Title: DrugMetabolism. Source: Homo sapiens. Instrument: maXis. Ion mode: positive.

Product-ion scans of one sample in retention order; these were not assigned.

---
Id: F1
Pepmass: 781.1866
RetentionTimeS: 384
peak_mz: [223.059,299.067,355.070,357.061,371.102,372.105,373.099,374.102,425.182,431.088,445.123,448.113,530.867,781.185]
RelativeIntensity: [7,5,12,8,24,21,13,5,4,5,8,5,4,100]

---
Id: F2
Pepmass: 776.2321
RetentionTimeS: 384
peak_mz: [223.065,224.058,285.023,297.083,299.056,301.059,341.020,355.071,359.031,371.103,372.101,374.084,429.085,445.113]
RelativeIntensity: [28,16,17,19,31,17,22,100,22,79,33,13,56,30]

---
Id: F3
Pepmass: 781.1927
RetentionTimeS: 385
peak_mz: [224.070,252.121,265.236,281.056,301.057,344.009,355.072,371.101,372.096,375.091,376.102,445.795,742.184,781.190]
RelativeIntensity: [11,8,8,6,10,6,14,13,12,6,6,7,6,100]

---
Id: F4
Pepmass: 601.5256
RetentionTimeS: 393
peak_mz: [87.043,119.086,169.082,181.080,270.987,314.327,321.242,341.188,360.990,396.989,403.767,527.332,536.851,572.917]
RelativeIntensity: [73,98,83,100,83,65,96,71,67,75,85,69,69,63]

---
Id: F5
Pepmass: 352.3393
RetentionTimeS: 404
peak_mz: [77.042,106.072,107.966,159.129,171.155,301.279,312.318,327.315,329.322,330.326,339.285,347.334,350.289,352.338]
RelativeIntensity: [9,7,7,7,8,6,8,10,100,11,11,7,11,57]

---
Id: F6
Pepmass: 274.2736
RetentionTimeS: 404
peak_mz: [80.947,107.964,132.987,133.026,257.277,274.270]
RelativeIntensity: [9,16,8,10,11,100]

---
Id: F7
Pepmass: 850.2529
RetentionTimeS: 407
peak_mz: [147.063,167.057,281.054,285.009,297.084,299.058,355.070,356.066,371.098,373.091,429.096,445.121,446.115,519.139]
RelativeIntensity: [19,19,17,18,20,32,100,47,100,19,46,39,38,16]

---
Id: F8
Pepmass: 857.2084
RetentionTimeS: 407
peak_mz: [132.990,214.147,355.078,357.063,361.051,371.092,420.025,432.092,450.100,817.987,819.248,855.135,855.207,857.204]
RelativeIntensity: [12,11,7,10,8,11,7,7,8,7,8,9,100,72]

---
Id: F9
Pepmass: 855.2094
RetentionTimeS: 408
peak_mz: [355.068,356.064,357.066,359.030,371.100,372.106,373.101,429.089,432.087,445.128,446.122,447.130,852.245,855.209]
RelativeIntensity: [13,29,10,13,30,18,11,11,8,10,9,11,12,100]

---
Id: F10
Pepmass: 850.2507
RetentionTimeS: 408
peak_mz: [299.060,300.058,321.878,355.068,356.070,357.073,359.027,371.105,372.097,373.096,374.102,445.116,447.110,818.198]
RelativeIntensity: [25,18,15,100,43,51,26,72,22,18,17,17,36,18]

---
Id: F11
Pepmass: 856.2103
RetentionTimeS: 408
peak_mz: [268.001,330.850,355.066,356.068,357.064,361.025,371.104,373.096,430.079,447.117,448.119,521.130,686.947,856.217]
RelativeIntensity: [19,13,13,16,28,22,16,23,13,18,13,18,14,100]

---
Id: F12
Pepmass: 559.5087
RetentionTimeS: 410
peak_mz: [80.947,132.983,189.045,206.896,220.106,226.946,268.853,286.876,319.085,319.928,330.845,394.861,418.751,468.036]
RelativeIntensity: [100,56,60,44,72,61,47,60,56,44,61,83,47,56]

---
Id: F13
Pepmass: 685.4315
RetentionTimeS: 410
peak_mz: [115.965,191.900,226.945,227.032,232.990,235.159,290.965,330.002,353.756,361.845,398.134,514.963,665.444,685.438]
RelativeIntensity: [7,4,4,5,5,4,5,5,4,4,7,5,5,100]

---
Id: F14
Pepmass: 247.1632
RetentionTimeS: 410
peak_mz: [80.926,80.945,119.975,124.086,125.088,145.025,158.986,165.116,169.082,187.891,206.143,219.926,228.102]
RelativeIntensity: [2,3,3,100,11,4,4,4,4,4,11,4,3]

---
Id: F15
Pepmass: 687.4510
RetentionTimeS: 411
peak_mz: [254.053,255.977,274.966,316.864,361.230,385.877,426.296,430.992,518.096,576.090,597.817,620.513,685.438,687.444]
RelativeIntensity: [6,5,5,6,6,6,5,5,6,6,5,5,100,16]

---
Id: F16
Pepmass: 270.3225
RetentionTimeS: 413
peak_mz: [136.007,186.222,248.035,270.319]
RelativeIntensity: [6,18,5,100]

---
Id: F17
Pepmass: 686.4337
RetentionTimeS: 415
peak_mz: [95.048,216.911,226.950,253.144,294.938,313.168,348.917,437.201,448.833,451.968,519.063,598.445,648.490,686.436]
RelativeIntensity: [14,15,30,13,12,13,21,12,17,19,14,16,19,100]

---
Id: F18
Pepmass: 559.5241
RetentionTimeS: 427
peak_mz: [223.881,225.050,255.233,295.106,308.910,332.903,429.984,430.975,431.002,491.029,494.926,557.277,557.531,559.520]
RelativeIntensity: [9,8,12,9,14,9,11,9,10,11,11,9,8,100]

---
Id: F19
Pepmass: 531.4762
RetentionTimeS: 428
peak_mz: [80.949,156.948,158.968,191.896,206.906,242.845,274.801,282.280,363.887,375.039,392.814,415.806,444.875,476.733]
RelativeIntensity: [100,65,56,49,46,54,75,53,70,51,47,86,95,58]

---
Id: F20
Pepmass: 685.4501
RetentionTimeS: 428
peak_mz: [206.911,216.922,218.916,242.078,356.231,430.086,475.176,479.023,538.972,554.962,560.474,569.289,616.872,683.378]
RelativeIntensity: [57,82,63,61,43,94,63,57,47,57,61,57,55,100]

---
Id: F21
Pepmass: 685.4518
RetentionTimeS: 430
peak_mz: [255.963,349.888,367.249,381.299,439.220,470.945,476.833,491.379,513.314,517.859,569.372,574.822,579.214,683.638]
RelativeIntensity: [69,60,67,60,71,71,89,64,62,84,100,64,69,64]

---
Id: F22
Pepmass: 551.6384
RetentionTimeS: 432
peak_mz: [137.132,142.939,158.963,190.852,196.862,272.985,295.277,298.348,316.844,492.979,495.009,529.951,549.487,551.631]
RelativeIntensity: [4,5,3,3,3,4,4,6,3,4,5,4,3,100]

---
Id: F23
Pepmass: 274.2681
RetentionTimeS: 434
peak_mz: [80.945,122.982,134.031,138.904,187.221,194.093,206.890,216.926,233.186,254.249]
RelativeIntensity: [48,74,45,62,79,60,62,100,57,74]

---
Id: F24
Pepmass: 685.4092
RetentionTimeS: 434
peak_mz: [149.045,197.973,237.113,272.857,279.968,284.118,296.099,296.203,320.819,343.179,369.360,458.950,505.006,614.971]
RelativeIntensity: [100,64,62,66,79,68,70,72,79,66,89,62,68,83]

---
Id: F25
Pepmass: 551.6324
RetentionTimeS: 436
peak_mz: [79.054,80.948,121.061,145.042,170.967,186.954,289.176,297.818,303.069,387.217,434.975,438.936,485.337,551.630]
RelativeIntensity: [8,13,6,10,7,9,10,7,9,6,7,7,6,100]

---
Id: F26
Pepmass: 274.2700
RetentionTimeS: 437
peak_mz: [107.965,158.961,175.027,182.895,226.198,254.250,255.253,256.258,274.274]
RelativeIntensity: [6,5,4,6,5,6,9,8,100]

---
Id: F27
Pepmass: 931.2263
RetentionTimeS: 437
peak_mz: [208.935,283.026,285.018,298.083,355.068,371.094,373.113,432.087,597.034,868.878,900.047,928.304,929.230,931.226]
RelativeIntensity: [10,10,7,7,11,17,16,9,8,9,7,8,100,63]

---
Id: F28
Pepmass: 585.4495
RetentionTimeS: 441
peak_mz: [176.922,190.901,216.928,225.097,325.163,398.953,446.806,452.951,551.254,564.534,569.975,583.249,583.494,585.446]
RelativeIntensity: [9,7,10,8,9,6,8,10,7,7,7,12,12,100]

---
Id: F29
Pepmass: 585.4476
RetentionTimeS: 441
peak_mz: [87.044,100.857,107.970,148.991,188.068,200.954,210.083,299.887,326.783,353.051,383.209,453.855,537.990,585.451]
RelativeIntensity: [8,9,11,8,9,9,8,11,8,9,8,8,8,100]
